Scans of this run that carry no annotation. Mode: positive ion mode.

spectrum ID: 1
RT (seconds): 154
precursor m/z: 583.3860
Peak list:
• 195.037 | 4
• 219.175 | 100
• 337.037 | 2
• 393.082 | 2
• 471.124 | 5
• 527.185 | 11
• 583.385 | 50

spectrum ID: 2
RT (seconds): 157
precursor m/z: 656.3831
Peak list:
• 526.185 | 5
• 527.188 | 10
• 582.248 | 11
• 583.250 | 40
• 638.309 | 5
• 639.313 | 100

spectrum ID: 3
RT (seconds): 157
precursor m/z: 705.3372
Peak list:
• 69.048 | 97
• 184.075 | 18
• 645.312 | 49
• 659.282 | 30
• 664.270 | 100
• 664.302 | 60
• 684.298 | 20

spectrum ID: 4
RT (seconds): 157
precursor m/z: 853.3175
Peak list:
• 217.017 | 31
• 637.308 | 6
• 638.306 | 2
• 659.286 | 61
• 793.242 | 4
• 793.282 | 2
• 853.317 | 100

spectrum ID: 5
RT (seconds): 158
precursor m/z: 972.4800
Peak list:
• 525.180 | 3
• 581.243 | 17
• 637.306 | 100
• 654.332 | 28
• 972.485 | 16

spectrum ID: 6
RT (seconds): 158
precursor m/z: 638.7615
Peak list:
• 337.024 | 13
• 338.027 | 7
• 393.086 | 8
• 394.091 | 6
• 469.117 | 4
• 470.121 | 5
• 525.179 | 11
• 526.183 | 30
• 581.244 | 16
• 582.247 | 100

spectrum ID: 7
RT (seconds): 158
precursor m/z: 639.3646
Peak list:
• 337.023 | 5
• 338.027 | 6
• 339.029 | 4
• 393.086 | 3
• 394.091 | 6
• 395.091 | 5
• 470.122 | 3
• 471.123 | 4
• 525.180 | 2
• 526.183 | 13
• 527.186 | 27
• 582.247 | 26
• 583.250 | 100

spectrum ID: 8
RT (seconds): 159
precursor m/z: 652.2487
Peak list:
• 337.023 | 35
• 338.027 | 51
• 339.025 | 33
• 393.073 | 8
• 393.101 | 8
• 394.088 | 32
• 394.107 | 8
• 395.091 | 28
• 470.119 | 17
• 471.129 | 52
• 525.182 | 39
• 526.185 | 68
• 527.182 | 100
• 582.235 | 39
• 582.281 | 9
• 583.243 | 89
• 637.316 | 10
• 639.290 | 10

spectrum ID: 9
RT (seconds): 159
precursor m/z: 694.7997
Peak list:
• 184.076 | 3
• 337.028 | 5
• 393.077 | 4
• 469.120 | 3
• 505.346 | 2
• 525.178 | 16
• 579.404 | 2
• 579.434 | 2
• 579.534 | 49
• 579.565 | 11
• 581.249 | 41
• 637.306 | 100
• 656.279 | 25
• 658.285 | 5
• 665.282 | 5
• 686.293 | 36
• 694.800 | 54

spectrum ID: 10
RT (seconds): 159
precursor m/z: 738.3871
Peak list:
• 102.093 | 7
• 102.129 | 3
• 337.026 | 2
• 525.181 | 9
• 581.249 | 23
• 637.305 | 69
• 659.295 | 6
• 738.386 | 100

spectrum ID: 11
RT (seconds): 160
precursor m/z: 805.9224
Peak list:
• 147.116 | 6
• 321.209 | 2
• 469.120 | 3
• 525.180 | 8
• 581.244 | 42
• 637.307 | 83
• 637.349 | 6
• 656.277 | 37
• 656.317 | 9
• 797.409 | 100
• 797.485 | 20
• 805.923 | 80

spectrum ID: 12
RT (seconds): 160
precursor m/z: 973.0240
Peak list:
• 525.179 | 2
• 581.244 | 16
• 582.248 | 7
• 637.306 | 100
• 638.310 | 55
• 654.332 | 27
• 655.337 | 15

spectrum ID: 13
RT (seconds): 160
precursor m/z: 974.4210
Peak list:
• 393.084 | 4
• 525.182 | 4
• 526.184 | 3
• 581.243 | 31
• 582.245 | 21
• 583.245 | 5
• 583.268 | 2
• 584.251 | 2
• 636.283 | 3
• 637.305 | 98
• 638.308 | 99
• 639.310 | 47
• 640.313 | 14
• 654.330 | 14
• 655.332 | 18
• 656.338 | 10
• 657.342 | 3
• 974.430 | 100

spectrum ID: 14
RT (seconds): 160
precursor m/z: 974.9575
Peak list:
• 525.179 | 2
• 581.240 | 15
• 637.304 | 100
• 638.308 | 7
• 639.313 | 7
• 640.313 | 4
• 654.331 | 15
• 659.285 | 77
• 966.452 | 3
• 974.955 | 83

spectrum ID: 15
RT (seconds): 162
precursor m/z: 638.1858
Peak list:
• 337.025 | 9
• 338.027 | 4
• 393.087 | 7
• 394.090 | 5
• 469.117 | 3
• 470.122 | 4
• 525.179 | 14
• 526.184 | 26
• 581.243 | 25
• 582.246 | 100

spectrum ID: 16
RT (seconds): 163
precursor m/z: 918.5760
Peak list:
• 282.280 | 3
• 525.181 | 4
• 581.243 | 26
• 637.304 | 100
• 918.577 | 73

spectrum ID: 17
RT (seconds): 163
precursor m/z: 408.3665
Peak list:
• 71.092 | 5
• 89.059 | 4
• 133.087 | 7
• 177.109 | 6
• 195.043 | 10
• 195.125 | 17
• 251.049 | 10
• 309.208 | 4
• 325.194 | 3
• 347.228 | 11
• 347.236 | 3
• 348.228 | 50
• 348.258 | 4
• 349.240 | 3
• 367.173 | 4
• 391.258 | 4
• 391.344 | 100
• 391.384 | 4

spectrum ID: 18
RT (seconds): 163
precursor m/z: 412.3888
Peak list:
• 59.063 | 30
• 59.071 | 10
• 59.091 | 4
• 149.021 | 4
• 151.079 | 9
• 217.018 | 100
• 218.023 | 91
• 232.980 | 5
• 310.214 | 9
• 311.214 | 9
• 311.240 | 12
• 352.228 | 16
• 352.356 | 10
• 371.225 | 3
• 394.319 | 10

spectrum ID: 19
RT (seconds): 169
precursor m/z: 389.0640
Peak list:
• 116.969 | 31
• 134.979 | 4
• 152.989 | 2
• 195.036 | 100
• 371.054 | 18
• 389.065 | 5

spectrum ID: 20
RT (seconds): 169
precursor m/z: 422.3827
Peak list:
• 85.102 | 4
• 89.062 | 8
• 116.967 | 6
• 133.088 | 9
• 151.097 | 26
• 195.037 | 5
• 256.997 | 2
• 301.275 | 6
• 319.286 | 100
• 321.213 | 16
• 362.202 | 4
• 380.191 | 3
• 387.354 | 2
• 405.358 | 43
• 422.383 | 36

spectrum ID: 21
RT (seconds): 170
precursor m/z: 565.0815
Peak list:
• 116.969 | 3
• 195.036 | 25
• 268.949 | 3
• 310.999 | 4
• 329.007 | 13
• 353.043 | 3
• 371.054 | 100
• 565.084 | 7

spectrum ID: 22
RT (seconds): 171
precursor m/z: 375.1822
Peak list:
• 120.082 | 18
• 121.090 | 8
• 133.078 | 1
• 148.074 | 3
• 195.038 | 3
• 199.085 | 4
• 200.091 | 2
• 227.076 | 2
• 232.983 | 2
• 254.096 | 2
• 293.002 | 1
• 293.009 | 2
• 314.986 | 12
• 340.291 | 4
• 356.977 | 1
• 357.182 | 2
• 357.293 | 1
• 375.182 | 100

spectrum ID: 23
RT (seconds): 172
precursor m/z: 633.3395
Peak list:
• 59.063 | 4
• 59.071 | 2
• 116.969 | 1
• 195.037 | 5
• 439.316 | 7
• 492.377 | 10
• 498.150 | 15
• 499.266 | 3
• 551.235 | 2
• 556.159 | 1
• 571.174 | 11
• 573.156 | 1
• 573.271 | 5
• 613.253 | 4
• 615.171 | 1
• 615.377 | 4
• 616.165 | 4
• 633.338 | 100

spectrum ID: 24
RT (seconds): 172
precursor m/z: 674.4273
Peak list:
• 184.072 | 88
• 480.342 | 30
• 613.175 | 10
• 614.169 | 3
• 614.200 | 14
• 614.267 | 14
• 615.383 | 14
• 616.181 | 100
• 632.373 | 12

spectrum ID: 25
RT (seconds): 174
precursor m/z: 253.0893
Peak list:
• 59.064 | 46
• 114.956 | 4
• 116.969 | 78
• 134.979 | 6
• 152.990 | 3
• 195.036 | 100
• 253.089 | 10

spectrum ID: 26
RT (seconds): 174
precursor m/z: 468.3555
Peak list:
• 62.065 | 5
• 294.314 | 34
• 295.322 | 7
• 296.326 | 100
• 312.323 | 12
• 314.332 | 45
• 392.294 | 17
• 394.308 | 9
• 425.301 | 78
• 427.014 | 4
• 450.321 | 51

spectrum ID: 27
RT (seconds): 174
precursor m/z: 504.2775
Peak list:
• 161.965 | 10
• 443.209 | 14
• 443.228 | 74
• 445.198 | 4
• 461.227 | 11
• 504.275 | 100

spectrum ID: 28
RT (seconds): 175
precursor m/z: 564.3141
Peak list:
• 133.091 | 3
• 173.079 | 5
• 195.033 | 4
• 236.002 | 3
• 392.297 | 4
• 443.223 | 57
• 461.233 | 15
• 461.251 | 3
• 504.275 | 100

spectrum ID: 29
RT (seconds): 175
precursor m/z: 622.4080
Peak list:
• 184.073 | 33
• 195.034 | 3
• 207.138 | 3
• 428.289 | 1
• 428.312 | 21
• 428.365 | 4
• 481.356 | 3
• 501.168 | 3
• 501.195 | 7
• 526.257 | 2
• 562.322 | 6
• 622.401 | 100

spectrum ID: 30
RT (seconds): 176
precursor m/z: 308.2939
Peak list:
• 55.057 | 5
• 81.078 | 12
• 83.087 | 10
• 85.040 | 6
• 95.087 | 8
• 100.082 | 13
• 116.968 | 10
• 123.121 | 4
• 133.102 | 4
• 175.151 | 4
• 193.196 | 13
• 195.037 | 75
• 206.091 | 9
• 207.216 | 23
• 265.174 | 10
• 273.274 | 16
• 291.275 | 97
• 308.292 | 100

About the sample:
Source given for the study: Homo sapiens/Rattus norvegicus
Method: QTOF positive mode
Title: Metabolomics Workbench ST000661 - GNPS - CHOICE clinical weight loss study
